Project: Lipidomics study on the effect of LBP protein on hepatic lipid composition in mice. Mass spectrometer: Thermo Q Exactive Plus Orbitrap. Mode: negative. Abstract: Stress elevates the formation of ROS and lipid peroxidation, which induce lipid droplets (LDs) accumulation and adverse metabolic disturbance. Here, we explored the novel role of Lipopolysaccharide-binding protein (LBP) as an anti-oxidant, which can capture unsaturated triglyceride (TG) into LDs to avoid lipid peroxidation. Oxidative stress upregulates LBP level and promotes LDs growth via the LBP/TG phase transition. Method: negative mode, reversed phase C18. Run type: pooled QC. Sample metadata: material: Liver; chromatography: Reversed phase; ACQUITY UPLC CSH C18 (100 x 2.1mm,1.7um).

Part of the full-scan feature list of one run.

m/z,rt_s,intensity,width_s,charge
1306.2532,860,3.2e5,5,1
731.5555,860,2.8e5,12,1
722.6313,860,2.2e5,10,1
285.2070,860,1.7e5,8,-
724.6427,860,1.5e5,11,-
884.7186,860,1.4e5,12,-
725.6465,860,1.3e5,11,-
914.7845,860,1.2e5,10,-
310.9307,860,1.1e5,11,-
239.1286,860,7.9e4,14,-
452.9228,861,3.7e5,57,-
520.9094,861,3.5e5,10,-
748.6471,861,1.7e5,10,-
311.2228,861,1.7e5,22,-
752.5973,861,1.2e5,9,-
745.6463,861,1.2e5,11,-
446.9063,861,1.2e5,12,-
442.8940,861,1.1e5,32,-
205.0247,861,9.4e4,10,-
261.1342,861,9.3e4,58,-
201.0763,861,8.9e4,12,-
806.6220,863,3.9e5,12,1
400.9096,863,1.0e5,11,-
1493.9483,863,1.0e5,11,-
374.9065,863,1.0e5,32,-
223.1336,863,9.9e4,70,-
211.1335,863,9.7e4,42,-
468.8960,863,8.8e4,11,-
756.6723,864,2.6e5,4,1
1543.9635,864,1.0e5,10,-
1037.7808,865,2.0e5,12,1
783.5257,865,1.1e5,6,-
805.5793,865,9.4e4,37,-
698.6136,867,2.2e5,7,1
988.7758,867,1.4e5,7,1
1056.8023,869,1.2e5,7,1
794.6224,872,4.4e5,6,1
367.9063,872,2.6e5,21,-
361.1633,872,1.4e5,16,1
435.8937,872,1.2e5,34,-
